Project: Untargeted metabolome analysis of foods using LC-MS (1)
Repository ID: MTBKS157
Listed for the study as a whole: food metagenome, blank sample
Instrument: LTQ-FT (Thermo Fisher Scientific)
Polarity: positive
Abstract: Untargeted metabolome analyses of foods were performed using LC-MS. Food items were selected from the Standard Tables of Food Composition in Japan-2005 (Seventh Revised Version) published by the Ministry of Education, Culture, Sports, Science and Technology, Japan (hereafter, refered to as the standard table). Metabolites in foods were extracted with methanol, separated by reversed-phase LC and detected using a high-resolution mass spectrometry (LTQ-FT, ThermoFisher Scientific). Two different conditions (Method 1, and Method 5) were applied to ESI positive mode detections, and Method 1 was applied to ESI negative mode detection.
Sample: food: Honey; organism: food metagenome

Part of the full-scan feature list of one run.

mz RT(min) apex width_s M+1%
690.525 56.67 2.7e4 20 -
306.170 56.67 2.6e4 16 14
750.200 56.67 2.5e4 27 -
562.070 56.67 2.5e4 29 -
517.717 56.67 2.4e4 29 -
519.209 56.67 2.4e4 29 25
789.168 56.67 2.2e4 16 -
747.088 56.67 2.1e4 29 -
1124.107 56.67 1.9e4 29 -
748.641 56.67 1.9e4 29 -
1082.311 56.67 1.8e4 9 87
563.830 56.67 1.6e4 29 -
518.462 56.67 1.5e4 27 -
839.164 56.67 1.5e4 31 -
546.293 56.70 3.8e4 20 29
690.534 56.70 3.1e4 29 -
964.819 56.70 3.1e4 29 -
762.254 56.70 2.9e4 11 36
962.241 56.70 2.7e4 31 -
498.118 56.70 2.3e4 11 50
846.327 56.70 2.3e4 9 81
613.795 56.70 2.2e4 18 -
817.374 56.70 2.1e4 14 62
394.595 56.70 2.1e4 15 -
582.191 56.70 2.0e4 11 -
424.947 56.70 1.9e4 25 -
548.253 56.70 1.7e4 16 66
1381.007 56.70 1.7e4 25 -
765.263 56.70 1.5e4 13 22
1080.309 56.70 1.3e4 14 52
613.688 56.70 1.3e4 29 -
567.235 56.73 6.6e4 27 -
560.321 56.73 3.8e4 20 21
613.811 56.73 3.4e4 22 -
789.177 56.73 2.4e4 27 -
552.431 56.73 2.3e4 24 -
967.411 56.73 2.3e4 31 -
677.016 56.73 2.0e4 29 -
516.973 56.73 1.8e4 31 -
675.746 56.73 1.7e4 29 -
610.567 56.73 1.6e4 27 -
733.299 56.73 1.4e4 24 39
460.360 56.73 1.4e4 18 -
1104.825 56.73 1.3e4 25 -
502.209 56.73 1.3e4 24 -
1120.610 56.76 2.0e4 29 -
552.402 56.76 1.9e4 11 -
424.929 56.76 1.5e4 9 -
325.113 56.76 1.4e4 16 -
690.516 56.97 1.5e4 9 -
613.795 56.97 1.3e4 9 -
614.286 57.16 2.1e4 32 -
303.050 57.64 1.4e4 23 13
690.541 57.83 1.3e4 17 -
614.285 58.28 1.5e4 24 36
265.143 58.86 1.3e4 25 17
325.113 59.05 2.3e4 167 -
391.284 59.23 1.5e4 933 28
309.087 59.51 1.5e4 17 23
469.331 60.11 2.6e4 19 33
505.352 60.11 1.9e4 21 39
265.143 60.40 1.4e4 24 18
704.397 60.49 1.3e4 17 36
535.326 60.52 5.1e4 30 33
414.045 60.61 2.4e4 10 12
690.541 60.61 1.4e4 21 -
613.816 60.61 1.4e4 21 -
613.807 60.77 1.3e4 45 -
333.263 61.51 1.4e4 21 21
325.113 61.60 2.5e4 344 -
690.543 62.92 1.3e4 9 -
478.337 63.01 1.7e4 28 30
414.045 63.48 2.1e4 7 -
287.055 63.63 2.5e4 27 16
301.070 64.40 3.2e4 20 14
373.222 65.64 1.4e4 14 17
325.113 66.20 2.1e4 49 -
325.113 67.20 1.9e4 61 -
385.222 67.47 3.2e4 18 23
325.113 68.24 2.1e4 47 -
464.358 68.55 1.3e4 40 -
325.113 68.94 1.9e4 187 -
325.113 71.97 1.7e4 16 17
688.478 72.00 3.0e4 16 46
502.243 72.03 1.7e4 35 -
690.526 72.07 1.4e4 12 -
613.806 72.07 1.3e4 22 -
425.136 72.13 4.6e4 31 -
432.238 72.20 2.5e4 29 28
404.200 72.20 2.2e4 26 20
690.550 72.20 1.6e4 12 -
613.823 72.20 1.4e4 11 -
410.165 72.23 1.8e4 28 14
409.162 72.31 7.6e4 28 -
325.113 72.54 1.7e4 25 -
920.739 72.93 1.4e4 18 -
255.092 73.00 4.2e4 11 -
613.845 73.00 3.6e4 8 -
552.463 73.00 2.3e4 9 -
394.618 73.00 1.8e4 16 -
502.240 73.00 1.4e4 14 -
1104.878 73.00 1.3e4 16 -
524.137 73.03 2.3e4 23 74
253.079 73.06 3.7e4 10 28
658.162 73.06 1.9e4 14 -
460.360 73.06 1.6e4 20 -
613.820 73.09 6.9e4 14 -
690.547 73.09 6.1e4 17 -
690.537 73.09 6.0e4 16 -
789.182 73.09 4.2e4 16 -
552.435 73.09 4.0e4 16 -
690.561 73.09 3.5e4 21 -
1125.867 73.09 3.3e4 23 -
1122.354 73.09 3.0e4 30 -
613.835 73.09 3.0e4 11 -
532.123 73.09 1.8e4 12 -
777.713 73.09 1.5e4 13 58
857.127 73.09 1.4e4 18 72
964.821 73.11 7.6e4 25 -
962.240 73.11 6.7e4 25 -
562.950 73.11 6.1e4 25 -
613.812 73.11 5.9e4 16 -
519.210 73.11 5.9e4 26 26
562.070 73.11 5.7e4 26 -
517.715 73.11 5.7e4 26 -
614.737 73.11 5.6e4 25 -
967.415 73.11 5.5e4 25 -
612.644 73.11 5.3e4 25 -
750.201 73.11 5.2e4 26 -
677.019 73.11 4.9e4 25 -
959.673 73.11 4.7e4 25 -
1124.107 73.11 4.6e4 26 -
1120.606 73.11 4.6e4 26 -
561.193 73.11 4.5e4 25 -
747.085 73.11 4.5e4 26 -
516.971 73.11 4.4e4 23 -
560.319 73.11 4.1e4 26 -
1381.030 73.11 3.9e4 14 -
748.640 73.11 3.7e4 26 -
610.564 73.11 3.7e4 25 -
563.832 73.11 3.5e4 25 -
518.461 73.11 3.4e4 25 -
847.063 73.11 3.4e4 23 -
481.132 73.11 3.3e4 26 -
613.689 73.11 3.3e4 24 -
846.067 73.11 3.3e4 23 -
424.955 73.11 3.2e4 16 -
394.602 73.11 3.0e4 14 -
845.073 73.11 3.0e4 14 -
966.116 73.11 3.0e4 19 -
839.159 73.11 2.9e4 25 -
394.596 73.11 2.8e4 16 -
460.367 73.11 2.7e4 16 -
615.790 73.11 2.7e4 25 -
1104.842 73.11 2.7e4 23 -
424.949 73.11 2.7e4 21 -
671.960 73.11 2.6e4 21 -
483.720 73.11 2.5e4 25 -
482.099 73.11 2.5e4 24 -
518.835 73.11 2.4e4 28 -
394.607 73.11 2.4e4 28 -
1343.875 73.11 2.2e4 24 -
518.088 73.11 2.2e4 25 -
479.849 73.11 2.2e4 26 -
520.712 73.11 2.1e4 19 -
519.585 73.11 2.1e4 25 52
502.212 73.11 2.1e4 21 -
424.963 73.11 2.0e4 23 -
480.489 73.11 2.0e4 25 -
561.631 73.11 1.9e4 26 -
559.448 73.11 1.9e4 23 -
450.503 73.11 1.9e4 26 -
564.717 73.11 1.9e4 21 -
840.139 73.11 1.8e4 26 -
751.769 73.11 1.8e4 25 -
562.510 73.11 1.8e4 26 -
1129.402 73.11 1.8e4 25 -
560.756 73.11 1.8e4 26 -
960.954 73.11 1.7e4 19 -
564.274 73.11 1.6e4 7 -
841.122 73.11 1.6e4 24 -
516.229 73.11 1.5e4 23 -
520.336 73.11 1.5e4 21 -
963.529 73.11 1.4e4 25 -
449.378 73.11 1.4e4 28 -
480.810 73.11 1.4e4 26 -
749.420 73.11 1.3e4 26 -
776.216 73.14 7.3e4 23 113
843.093 73.14 6.7e4 25 -
789.194 73.14 4.7e4 17 -
552.442 73.14 4.4e4 17 -
673.218 73.14 4.0e4 25 -
675.747 73.14 3.7e4 26 -
502.220 73.14 2.6e4 14 -
920.719 73.14 2.4e4 26 -
1353.988 73.14 2.3e4 23 -
483.070 73.14 2.2e4 26 -
674.480 73.14 2.0e4 25 -
481.777 73.14 1.7e4 22 -
1118.864 73.14 1.4e4 28 -
448.258 73.14 1.3e4 25 -
519.960 73.14 1.3e4 19 -
451.068 73.14 1.3e4 26 -
613.797 73.17 6.4e4 9 -
1127.631 73.17 4.1e4 26 -
552.419 73.17 4.1e4 9 -
424.942 73.17 3.5e4 14 -
1380.990 73.17 3.3e4 16 -
502.201 73.17 2.4e4 8 -
368.285 73.17 1.7e4 16 -
659.163 73.17 1.7e4 14 83
1348.912 73.20 2.2e4 26 -
394.585 73.20 2.2e4 12 -
795.474 73.20 1.9e4 14 -
651.681 73.20 1.7e4 21 -
777.219 73.23 5.0e4 10 -
424.959 73.26 2.1e4 30 -
690.561 73.29 4.5e4 12 -
613.834 73.29 4.5e4 12 -
552.452 73.29 2.9e4 12 -
789.210 73.31 3.5e4 8 -
424.968 73.31 2.5e4 8 -
1381.078 73.31 2.3e4 9 -
920.740 73.31 2.0e4 8 -
789.165 73.46 1.4e4 12 -
690.576 73.51 1.8e4 5 -
613.834 73.53 1.5e4 10 -
401.253 73.59 2.2e4 22 27
414.045 73.68 2.0e4 9 -
325.113 73.97 1.7e4 131 -
254.089 74.05 1.6e4 9 -
690.513 74.35 1.3e4 9 -
1043.586 75.00 2.2e4 25 164
325.113 75.39 1.6e4 7 18
253.086 75.50 3.1e4 21 -
253.086 75.75 2.7e4 14 -
535.838 75.75 1.3e4 7 -
325.113 75.81 1.6e4 44 -
253.086 76.12 2.8e4 14 -
364.269 76.24 1.3e4 53 -
1081.281 76.34 2.3e4 20 176
690.543 76.37 1.5e4 23 -
613.818 76.37 1.4e4 21 -
253.086 76.55 2.2e4 8 -
1172.325 76.55 1.4e4 22 207
364.269 76.66 1.3e4 19 -
690.531 76.73 1.5e4 15 -
613.806 76.73 1.4e4 21 -
535.838 76.77 3.8e4 19 -
414.045 76.77 2.8e4 12 -
325.113 76.77 1.6e4 30 -
613.819 76.80 2.1e4 28 -
1239.065 76.83 3.4e4 58 -
690.545 76.83 1.6e4 21 -
789.189 76.87 1.3e4 36 -
253.086 76.94 2.0e4 75 -
1239.265 77.01 1.8e4 54 -
1238.663 77.08 4.7e4 63 -
1238.463 77.23 3.5e4 63 40
613.841 77.23 2.2e4 24 -
1213.439 77.23 1.8e4 15 63
552.460 77.23 1.5e4 24 -
1238.262 77.26 2.8e4 56 -
613.830 77.26 2.4e4 26 -
1216.633 77.26 1.6e4 55 -
690.568 77.30 2.5e4 42 -
744.451 77.30 1.7e4 22 40
1214.241 77.30 1.6e4 28 -
1005.376 77.33 1.4e4 26 -
1238.864 77.37 4.4e4 54 -
1213.640 77.41 2.2e4 46 41
789.217 77.41 1.7e4 34 -
325.113 77.41 1.6e4 20 -
364.269 77.41 1.4e4 32 -
1205.650 77.45 3.1e4 43 -
1207.253 77.45 2.2e4 39 -
1213.841 77.45 1.9e4 50 -
519.210 77.45 1.9e4 155 -
789.182 77.45 1.5e4 18 -
1207.053 77.48 3.9e4 71 -
552.434 77.48 1.4e4 18 -
690.535 77.52 2.2e4 22 -
1216.835 77.55 3.1e4 25 -
1217.436 77.55 2.1e4 20 -
700.425 77.55 1.7e4 24 34
1127.631 77.55 1.4e4 113 -
1217.636 77.55 1.3e4 40 -
1214.040 77.59 1.7e4 48 -
690.555 77.63 2.4e4 15 -
789.201 77.63 1.7e4 9 -
325.113 77.63 1.5e4 18 -
552.447 77.63 1.4e4 24 -
1206.180 77.67 1.6e4 78 -
535.838 77.70 5.6e4 9 -
1217.237 77.70 2.8e4 33 -
414.045 77.70 2.6e4 14 -
1185.624 77.70 1.9e4 9 -
1005.545 77.70 1.8e4 11 -
1217.835 77.70 1.4e4 75 -
690.546 77.74 2.7e4 16 -
613.821 77.74 2.6e4 16 -
1217.036 77.74 2.2e4 29 -
552.438 77.74 1.8e4 18 -
1185.025 77.74 1.7e4 24 -
1184.223 77.74 1.6e4 20 -
978.034 77.74 1.6e4 40 126
394.603 77.74 1.4e4 34 -
1205.652 77.78 2.8e4 32 -
204.087 77.78 1.6e4 143 -
1173.441 77.82 6.8e4 104 -
978.201 77.82 2.0e4 27 63
656.400 77.82 1.6e4 23 34
1467.195 77.82 1.5e4 37 -
1174.243 77.85 7.5e4 103 -
1173.240 77.85 3.1e4 37 -
690.537 77.89 2.2e4 14 -
613.813 77.89 2.1e4 14 -
1181.431 77.89 2.0e4 18 -
789.181 77.89 1.6e4 16 -
1181.632 77.89 1.5e4 76 -
1181.231 78.01 2.2e4 63 -
789.196 78.01 1.5e4 7 -
343.266 78.01 1.4e4 14 -
1174.444 78.05 4.8e4 85 -
789.157 78.05 1.5e4 14 -
552.417 78.05 1.5e4 16 -
690.518 78.09 2.1e4 22 -
1184.424 78.16 2.6e4 13 53
690.504 78.16 1.9e4 15 -
613.785 78.16 1.8e4 13 -
613.794 78.16 1.7e4 21 -
343.266 78.16 1.3e4 11 23
535.838 78.20 4.5e4 9 -
690.492 78.20 2.2e4 9 -
1184.224 78.20 2.1e4 13 75
613.774 78.20 2.0e4 13 -
789.137 78.20 1.5e4 11 -
552.398 78.20 1.4e4 13 -
414.045 78.23 4.6e4 11 -
1184.626 78.23 2.4e4 15 -
978.369 78.23 2.2e4 15 -
1217.435 78.23 1.9e4 11 -
1184.825 78.23 1.8e4 20 -
325.113 78.23 1.6e4 31 -
1480.031 78.23 1.4e4 10 -
1174.644 78.27 2.9e4 69 -
253.086 78.27 1.6e4 38 -
789.120 78.27 1.4e4 13 -
453.336 78.30 2.7e4 19 30
1141.833 78.30 2.4e4 110 -
1426.787 78.37 3.5e4 138 -
1426.035 78.37 3.0e4 115 92
1468.303 78.41 2.0e4 33 -
1426.536 78.48 4.3e4 131 18
1141.231 78.48 3.7e4 147 -
1141.432 78.52 3.9e4 152 -
1466.298 78.52 3.3e4 80 -
1468.053 78.56 3.8e4 110 -
1141.632 78.60 4.0e4 139 -
1426.286 78.60 3.9e4 117 45
978.537 78.60 2.3e4 42 -
690.525 78.78 1.9e4 31 -
613.800 78.78 1.8e4 18 -
789.165 78.82 1.4e4 49 -
1141.031 78.97 2.9e4 141 -
613.846 79.04 1.4e4 14 -
253.086 79.16 1.3e4 50 -
690.534 79.20 1.6e4 23 -
1142.033 79.28 1.7e4 101 -
325.113 79.28 1.4e4 27 -
690.549 79.35 1.8e4 37 -
343.266 79.50 2.0e4 103 20
613.801 79.54 1.4e4 18 -
613.818 79.85 1.7e4 39 -
886.588 80.28 3.7e4 35 55
690.525 80.35 1.5e4 24 -
690.538 80.53 1.3e4 29 -
325.113 80.68 1.6e4 68 -
535.838 80.72 3.0e4 9 -
414.045 80.72 2.9e4 11 -
690.526 80.72 1.4e4 22 -
1235.262 80.97 1.6e4 29 -
690.542 81.01 1.3e4 18 -
1235.061 81.08 1.9e4 45 -
535.838 81.08 1.3e4 9 -
325.113 81.08 1.3e4 16 -
1234.861 81.12 1.7e4 45 -
690.529 81.12 1.4e4 16 -
613.806 81.12 1.4e4 40 -
613.787 81.35 1.4e4 33 -
690.508 81.47 1.4e4 33 -
613.797 81.75 1.3e4 16 -
374.363 82.09 1.4e4 27 26
690.536 82.09 1.3e4 20 -
613.814 82.09 1.3e4 28 -
325.113 82.31 1.4e4 12 -
453.336 83.11 1.7e4 23 45
489.357 83.11 1.5e4 17 30
341.250 83.21 2.8e4 84 23
376.287 83.25 2.0e4 81 -
